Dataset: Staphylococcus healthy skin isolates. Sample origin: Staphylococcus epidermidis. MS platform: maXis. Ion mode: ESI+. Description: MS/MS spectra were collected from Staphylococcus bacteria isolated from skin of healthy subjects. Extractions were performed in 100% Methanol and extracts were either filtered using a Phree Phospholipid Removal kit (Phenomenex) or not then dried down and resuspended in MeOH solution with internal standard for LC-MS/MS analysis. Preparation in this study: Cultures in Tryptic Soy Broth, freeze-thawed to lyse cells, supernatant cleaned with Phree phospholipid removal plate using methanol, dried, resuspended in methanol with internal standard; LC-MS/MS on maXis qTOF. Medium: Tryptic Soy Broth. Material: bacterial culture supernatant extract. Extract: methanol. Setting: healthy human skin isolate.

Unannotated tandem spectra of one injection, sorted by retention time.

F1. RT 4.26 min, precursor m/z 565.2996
230.113: 100; 221.091: 38; 193.093: 30; 226.117: 20; 199.143: 18;
231.117: 12; 468.242: 10; 455.260: 10; 222.096: 9; 339.202: 9;
344.185: 8; 227.102: 8; 171.145: 7; 215.139: 6; 229.154: 6;
244.098: 6; 335.183: 6; 217.133: 5; 195.108: 5; 323.180: 5;
118.085: 5; 245.114: 5

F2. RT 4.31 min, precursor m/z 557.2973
245.112: 100; 287.170: 15; 246.113: 12; 259.178: 10; 360.177: 10;
342.184: 9; 160.115: 8; 472.285: 8; 230.153: 7; 263.143: 6;
455.274: 6; 217.140: 6; 116.069: 5; 358.215: 5; 455.244: 5;
313.097: 5; 384.181: 5; 120.080: 4; 511.246: 4; 233.151: 4;
229.157: 4; 535.172: 4

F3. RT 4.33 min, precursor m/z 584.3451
215.140: 100; 229.129: 61; 370.216: 48; 243.160: 42; 243.144: 38;
158.059: 34; 211.176: 32; 239.174: 30; 342.220: 30; 245.108: 29;
437.278: 29; 216.140: 28; 324.205: 21; 117.075: 18; 226.160: 18;
380.155: 18; 182.038: 18; 244.167: 18; 287.105: 17; 258.132: 17;
179.060: 16; 541.324: 16

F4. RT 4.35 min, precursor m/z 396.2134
229.153: 100; 325.137: 31; 258.057: 20; 353.125: 12; 183.154: 10;
230.154: 8; 394.170: 7; 354.130: 6; 270.078: 5; 208.073: 5;
273.139: 4; 213.063: 4; 86.113: 4; 340.100: 4; 259.066: 4;
217.077: 4; 294.123: 4; 326.139: 4; 230.105: 4; 257.074: 4;
311.149: 4; 394.265: 4

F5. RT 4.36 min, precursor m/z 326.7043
185.067: 100; 213.065: 61; 244.133: 61; 185.164: 43; 195.057: 29;
167.053: 23; 197.135: 21; 134.092: 19; 198.135: 18; 280.140: 18;
120.074: 15; 245.120: 15; 281.194: 15; 311.202: 15; 263.108: 14;
213.164: 14; 168.030: 14; 214.065: 14; 268.264: 13; 186.070: 12;
266.121: 12; 285.282: 11

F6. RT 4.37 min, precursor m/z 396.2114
229.154: 100; 325.138: 96; 353.131: 58; 258.057: 43; 326.153: 36;
115.079: 26; 168.089: 22; 240.054: 22; 132.103: 21; 246.166: 21;
199.173: 20; 382.219: 20; 186.096: 19; 290.098: 19; 281.105: 18;
169.128: 17; 394.232: 16; 197.126: 16; 316.122: 16; 187.076: 15;
325.094: 15; 294.133: 15

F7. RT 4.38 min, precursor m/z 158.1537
158.154: 100; 158.057: 34; 157.862: 10

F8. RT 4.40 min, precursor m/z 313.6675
273.133: 100; 116.071: 64; 301.129: 32; 206.055: 27; 274.138: 20;
183.149: 14; 188.042: 13; 231.123: 12; 302.130: 9; 301.095: 8;
275.144: 5; 86.092: 5; 205.053: 4; 211.148: 4; 117.073: 4;
177.079: 3; 232.122: 3; 189.022: 3; 118.072: 3; 295.188: 3;
300.169: 3; 183.108: 2

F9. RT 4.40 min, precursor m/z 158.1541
158.155: 100; 158.061: 72; 158.123: 18

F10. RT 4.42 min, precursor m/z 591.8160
245.110: 100; 227.101: 23; 583.339: 19; 246.115: 18; 116.068: 18;
314.182: 16; 245.079: 15; 455.231: 14; 455.261: 14; 312.189: 13;
279.166: 12; 295.172: 12; 376.241: 12; 227.121: 11; 313.204: 10;
538.268: 10; 242.162: 10; 284.125: 10; 363.122: 10; 324.132: 10;
573.315: 10; 343.174: 9

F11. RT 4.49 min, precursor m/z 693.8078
273.128: 100; 229.152: 57; 86.097: 54; 402.169: 43; 517.192: 39;
189.124: 37; 630.282: 34; 277.115: 32; 403.177: 30; 422.155: 27;
245.134: 25; 336.196: 25; 404.173: 24; 293.109: 23; 190.126: 22;
266.128: 21; 245.084: 20; 402.116: 20; 249.120: 20; 423.165: 18;
241.196: 18; 428.226: 18

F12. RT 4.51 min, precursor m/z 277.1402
191.086: 100; 167.068: 82; 130.044: 76; 150.963: 72; 219.091: 70;
161.130: 67; 102.056: 65; 167.042: 62; 185.068: 62; 235.055: 62;
267.087: 54; 140.114: 53; 259.088: 53; 234.120: 48; 234.999: 44;
173.104: 37

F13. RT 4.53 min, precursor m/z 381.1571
381.154: 100; 105.033: 62; 231.121: 22; 348.174: 15; 217.135: 14;
273.119: 14; 185.076: 12; 106.041: 10; 178.059: 9; 183.141: 9;
221.097: 9; 102.055: 9; 267.095: 9; 175.065: 9; 159.077: 8;
189.079: 8; 259.120: 8; 245.125: 7; 250.051: 7; 344.180: 7;
258.003: 7; 336.131: 7

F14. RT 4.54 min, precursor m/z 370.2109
273.131: 100; 229.153: 95; 301.131: 76; 274.139: 25; 206.052: 22;
230.156: 19; 302.132: 16; 178.062: 15; 183.153: 10; 211.145: 10;
160.048: 9; 188.049: 9; 273.090: 8; 229.092: 6; 184.153: 5;
132.886: 5; 244.126: 5; 212.139: 5; 217.075: 4; 147.071: 4;
230.049: 4; 306.163: 4

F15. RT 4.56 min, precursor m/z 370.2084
229.153: 100; 273.131: 85; 301.130: 65; 211.140: 21; 183.156: 19;
230.159: 14; 274.137: 14; 178.060: 13; 160.050: 10; 116.070: 10;
206.061: 9; 302.134: 9; 183.127: 9; 274.084: 9; 229.095: 8;
308.194: 8; 86.092: 8; 217.039: 7; 255.122: 6; 305.149: 5;
271.156: 5; 231.153: 5

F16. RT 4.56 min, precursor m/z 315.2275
147.075: 100; 130.049: 93; 129.067: 52; 298.208: 41; 298.183: 23;
296.192: 23; 186.174: 22; 273.156: 20; 107.064: 19; 269.214: 19;
118.083: 19; 156.042: 19; 188.049: 18; 174.086: 17; 169.103: 16;
187.187: 15; 297.209: 14; 313.247: 14; 313.198: 14; 201.120: 12;
297.232: 9; 101.069: 4

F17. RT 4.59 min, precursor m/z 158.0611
158.060: 100; 130.066: 18; 117.960: 8

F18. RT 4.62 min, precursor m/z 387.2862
369.274: 100; 370.277: 35; 130.050: 15; 129.060: 10; 215.145: 10;
352.250: 9; 102.053: 9; 385.192: 8; 101.068: 8; 147.079: 8;
223.198: 7; 245.184: 7; 244.128: 7; 357.886: 7; 167.121: 6;
256.224: 6; 171.142: 6; 179.180: 6; 350.043: 6; 306.264: 6;
197.140: 6; 385.234: 5

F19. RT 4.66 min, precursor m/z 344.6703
116.071: 100; 335.152: 96; 240.073: 59; 268.070: 32; 222.064: 20;
230.108: 18; 241.071: 17; 302.064: 14; 267.080: 14; 194.074: 13;
198.148: 13; 201.108: 13; 159.083: 12; 117.065: 12; 229.148: 12;
175.105: 11; 336.150: 10; 244.122: 9; 309.209: 9; 326.196: 9;
317.861: 9; 336.051: 8

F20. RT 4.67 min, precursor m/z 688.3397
326.207: 100; 335.150: 83; 363.142: 78; 573.283: 72; 211.145: 54;
336.153: 31; 183.118: 30; 183.147: 27; 304.104: 26; 461.196: 24;
268.064: 22; 229.150: 20; 326.168: 20; 116.064: 20; 364.139: 19;
648.267: 19; 575.283: 19; 574.287: 18; 575.331: 18; 224.074: 17;
328.214: 17; 318.138: 17

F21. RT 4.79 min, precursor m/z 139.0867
139.088: 100; 92.050: 9; 121.042: 7

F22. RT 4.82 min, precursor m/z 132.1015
132.100: 100; 86.096: 53

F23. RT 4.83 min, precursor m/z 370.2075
229.154: 100; 273.136: 29; 301.132: 21; 230.152: 16; 188.050: 13;
211.144: 9; 274.134: 8; 229.113: 7; 150.104: 6; 211.182: 5;
123.078: 5; 273.077: 5; 190.020: 5; 183.152: 4; 153.060: 4;
257.267: 4; 132.102: 4; 310.137: 4; 354.185: 4; 197.139: 3;
328.041: 3; 196.148: 3

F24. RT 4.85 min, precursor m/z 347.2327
200.163: 100; 201.168: 16; 224.126: 13; 275.124: 11; 185.068: 10;
116.072: 10; 304.081: 10; 271.053: 8; 202.168: 8; 200.897: 7;
252.129: 6; 345.195: 6; 329.227: 6; 219.109: 5; 330.150: 5;
340.006: 5; 199.841: 4; 338.108: 4; 206.096: 4; 200.054: 3;
289.103: 3; 154.189: 2

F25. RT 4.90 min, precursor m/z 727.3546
326.206: 100; 374.161: 69; 612.285: 66; 211.143: 37; 402.154: 34;
727.350: 28; 279.081: 26; 261.077: 25; 327.217: 24; 183.153: 21;
499.208: 21; 307.085: 21; 289.064: 19; 613.303: 18; 441.215: 18;
499.173: 14; 374.108: 14; 217.136: 12; 262.079: 12; 320.791: 12;
622.020: 11; 375.150: 11

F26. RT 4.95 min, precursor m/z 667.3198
292.107: 100; 264.110: 37; 293.112: 23; 292.061: 7; 265.112: 7;
185.070: 6; 167.057: 4; 195.057: 3; 213.059: 3; 294.111: 3;
667.330: 2; 214.069: 2; 248.094: 1; 622.025: 1; 168.054: 1;
380.262: 1; 352.253: 1; 353.114: 1; 408.221: 1; 539.279: 1;
664.322: 1; 294.000: 1

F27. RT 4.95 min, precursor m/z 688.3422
335.150: 100; 326.207: 80; 363.142: 59; 268.072: 39; 211.141: 38;
573.279: 36; 183.145: 30; 688.342: 30; 336.154: 28; 250.057: 23;
327.222: 16; 212.145: 12; 229.157: 10; 269.074: 10; 365.142: 9;
364.143: 9; 460.203: 9; 461.189: 7; 574.270: 7; 360.188: 6;
250.016: 5; 269.049: 5

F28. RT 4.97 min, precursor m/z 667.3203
292.104: 100; 264.109: 53; 360.189: 18; 195.056: 13; 264.140: 12;
321.178: 10; 275.970: 10; 514.283: 10; 342.802: 9; 373.211: 9;
265.120: 9; 405.234: 9; 331.154: 8; 230.117: 8; 213.063: 8;
440.195: 8; 292.053: 7; 360.237: 7; 393.212: 7; 336.221: 7;
447.141: 7; 349.113: 7

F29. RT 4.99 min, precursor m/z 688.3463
326.207: 100; 335.155: 91; 268.067: 65; 250.064: 38; 573.277: 34;
460.197: 28; 211.142: 24; 363.152: 24; 336.146: 22; 267.092: 22;
688.347: 21; 456.103: 18; 364.151: 18; 183.147: 17; 461.160: 17;
574.283: 17; 243.113: 16; 667.405: 16; 381.921: 15; 343.002: 14;
440.255: 14; 304.130: 14

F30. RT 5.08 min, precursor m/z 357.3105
357.312: 100; 129.104: 29; 339.267: 15; 340.276: 15; 147.093: 13;
116.069: 12; 193.195: 12; 310.070: 12; 175.114: 12; 274.076: 11;
309.063: 11; 143.069: 10; 251.132: 9; 301.185: 9; 229.188: 9;
129.086: 8; 342.155: 6; 77.098: 4; 332.857: 4

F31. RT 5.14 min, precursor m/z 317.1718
317.168: 100; 273.015: 19; 242.816: 16; 107.046: 15; 183.178: 14;
117.075: 14; 270.058: 11; 297.210: 10; 315.218: 10; 203.045: 6;
172.217: 4

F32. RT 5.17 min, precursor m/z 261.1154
243.198: 100; 235.134: 93; 197.185: 47; 219.110: 46

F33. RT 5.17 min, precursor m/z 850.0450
807.999: 100; 850.053: 28; 593.200: 25; 808.953: 23; 595.176: 20;
807.948: 20; 847.373: 18; 551.993: 18; 230.157: 18; 175.989: 17;
288.872: 17; 106.060: 17; 808.328: 17; 275.178: 16; 751.796: 16;
667.260: 16; 219.863: 15; 694.004: 15; 809.198: 15; 339.943: 14;
530.239: 14; 804.120: 14

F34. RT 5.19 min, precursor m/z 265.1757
265.176: 100; 265.139: 12; 264.120: 10; 265.066: 10

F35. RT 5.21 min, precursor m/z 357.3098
357.306: 100; 282.102: 92; 115.087: 45; 310.099: 34; 181.160: 33;
288.181: 23; 310.060: 22; 130.038: 21; 242.203: 20; 281.102: 19;
341.280: 19; 339.248: 19; 328.114: 18; 338.117: 17; 229.055: 16;
340.211: 15; 338.232: 15; 235.050: 14; 339.307: 11; 263.236: 11;
283.089: 10; 147.071: 5

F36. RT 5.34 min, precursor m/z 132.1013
132.100: 100; 86.098: 19; 86.077: 11; 121.959: 11

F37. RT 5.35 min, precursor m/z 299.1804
299.182: 100; 257.248: 33; 258.254: 27; 279.224: 26; 239.243: 22;
263.024: 13; 274.991: 8

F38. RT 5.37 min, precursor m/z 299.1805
299.180: 100; 257.233: 27; 275.042: 17; 227.122: 14; 239.230: 13;
275.257: 12; 147.069: 11; 240.267: 5; 254.876: 4

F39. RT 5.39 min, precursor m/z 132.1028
86.097: 100; 132.101: 88

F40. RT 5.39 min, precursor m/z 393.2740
152.069: 100; 148.067: 75; 197.092: 70; 210.904: 59; 102.055: 54;
228.180: 54; 152.055: 52; 151.081: 51; 180.061: 50; 198.080: 47;
197.139: 37; 257.209: 36; 351.187: 36; 211.122: 35; 164.937: 30;
316.877: 25; 196.927: 25; 277.090: 20; 197.223: 15; 198.147: 11

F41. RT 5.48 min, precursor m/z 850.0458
808.013: 100; 807.968: 49; 808.994: 35; 388.702: 25; 691.354: 24;
448.817: 24; 850.045: 23; 583.953: 19; 299.921: 18; 244.901: 17;
229.166: 16; 675.974: 16; 556.827: 16; 348.957: 15; 367.207: 14;
290.083: 14; 453.176: 14; 492.014: 14; 814.363: 14; 829.050: 14;
449.932: 13; 671.308: 13

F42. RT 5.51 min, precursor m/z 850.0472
807.994: 100; 563.960: 31; 809.013: 28; 120.078: 23; 230.062: 23;
543.288: 21; 578.883: 20; 675.987: 19; 481.279: 18; 348.186: 17;
568.789: 17; 827.354: 17; 295.069: 17; 295.153: 17; 414.221: 17;
424.248: 17; 777.362: 17; 655.995: 16; 129.094: 16; 561.033: 16;
403.061: 15; 358.112: 15

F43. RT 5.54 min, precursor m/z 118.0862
118.085: 100

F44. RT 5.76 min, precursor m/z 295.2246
295.226: 100; 153.135: 26; 115.996: 18; 197.124: 16; 293.152: 16;
175.097: 13; 245.159: 12; 279.022: 12; 278.221: 12; 165.053: 11;
277.171: 8

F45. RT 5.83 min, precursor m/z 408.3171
408.322: 100; 110.069: 31; 223.089: 24; 383.091: 20; 156.070: 18;
174.008: 18; 383.236: 18; 320.228: 15; 102.057: 15; 385.249: 14;
315.210: 12; 392.182: 10; 406.221: 10; 324.222: 10; 388.247: 6;
234.145: 4

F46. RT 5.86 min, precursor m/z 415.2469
415.250: 100; 300.134: 17; 350.190: 15; 410.141: 15; 399.068: 12;
413.159: 12; 337.228: 12; 394.303: 11; 398.291: 10; 244.141: 9;
371.276: 8; 294.204: 7

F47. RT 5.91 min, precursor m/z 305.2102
212.235: 100; 283.024: 53; 245.078: 52; 245.147: 45; 282.021: 41

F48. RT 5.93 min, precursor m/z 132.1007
132.099: 100; 86.098: 28; 86.084: 24; 121.966: 16

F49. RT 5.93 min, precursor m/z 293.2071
293.204: 100; 200.179: 15; 288.138: 14; 212.094: 12; 233.133: 11;
256.228: 9; 154.098: 5

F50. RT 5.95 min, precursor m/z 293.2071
293.205: 100; 191.103: 12; 82.022: 9; 222.155: 9; 234.108: 8;
277.224: 8; 201.009: 8; 274.084: 8; 240.119: 7; 133.088: 7

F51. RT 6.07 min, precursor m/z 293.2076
293.204: 100; 251.137: 21; 250.994: 21; 231.208: 19; 277.069: 19;
274.106: 16; 265.083: 12

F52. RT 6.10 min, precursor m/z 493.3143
493.310: 100; 219.109: 17; 313.103: 12; 428.246: 11; 243.118: 10;
427.253: 10; 259.130: 10; 284.170: 10; 169.081: 9; 166.141: 8;
243.283: 8; 294.924: 8; 324.215: 7; 394.250: 6; 394.917: 6;
385.281: 3

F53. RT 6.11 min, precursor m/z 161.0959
161.096: 100

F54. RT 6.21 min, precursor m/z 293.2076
293.211: 100; 291.227: 35; 139.119: 22; 289.987: 18; 235.168: 14

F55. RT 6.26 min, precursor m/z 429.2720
429.275: 100; 165.038: 14; 365.266: 10; 427.224: 10; 173.100: 8;
298.046: 8; 191.043: 8; 251.146: 7; 314.160: 7; 247.077: 6;
411.314: 6; 385.286: 4; 208.101: 4; 425.185: 3; 295.116: 3

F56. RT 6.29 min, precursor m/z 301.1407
280.158: 100; 241.132: 96; 283.247: 96; 283.948: 60; 281.247: 28

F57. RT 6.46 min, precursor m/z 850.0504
808.005: 100; 807.927: 35; 267.927: 27; 359.942: 22; 441.153: 22;
501.004: 22; 809.016: 19; 354.262: 18; 791.008: 17; 347.971: 17;
390.202: 16; 431.972: 16; 644.024: 15; 290.926: 15; 557.175: 15;
306.878: 14; 444.307: 14; 282.846: 13; 551.240: 13; 675.983: 13;
636.937: 12; 551.980: 12

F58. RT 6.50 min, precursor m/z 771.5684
386.289: 100; 148.061: 21; 387.292: 12; 130.049: 9; 388.275: 5;
240.230: 4; 387.210: 4; 383.240: 4; 239.235: 3; 432.262: 3;
301.213: 3; 127.152: 3; 437.186: 3; 389.283: 2; 131.024: 2;
446.188: 2; 385.279: 2; 371.179: 2; 384.017: 2; 769.123: 2;
373.203: 2; 368.239: 2

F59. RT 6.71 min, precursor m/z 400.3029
148.060: 100; 400.298: 92; 130.050: 75; 103.053: 25; 109.101: 20;
382.287: 16; 149.058: 15; 199.072: 11; 270.916: 10; 307.258: 9;
102.053: 9; 332.200: 8; 102.042: 8; 131.057: 7; 124.117: 7;
356.110: 7; 316.195: 7; 84.038: 7; 97.088: 7; 343.211: 7;
236.245: 6; 235.129: 6

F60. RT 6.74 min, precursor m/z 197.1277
169.128: 100; 139.104: 93; 91.052: 82; 170.128: 43

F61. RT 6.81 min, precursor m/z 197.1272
197.128: 100; 169.133: 13

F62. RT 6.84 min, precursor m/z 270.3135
270.311: 100; 121.098: 6; 125.127: 5; 83.000: 5; 200.979: 4;
173.082: 4; 211.141: 3; 233.232: 3; 217.193: 3; 209.946: 2;
117.081: 1

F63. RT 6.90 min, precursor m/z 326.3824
326.381: 100; 186.221: 30; 307.260: 14; 289.288: 10; 226.092: 9;
309.262: 8; 249.163: 5
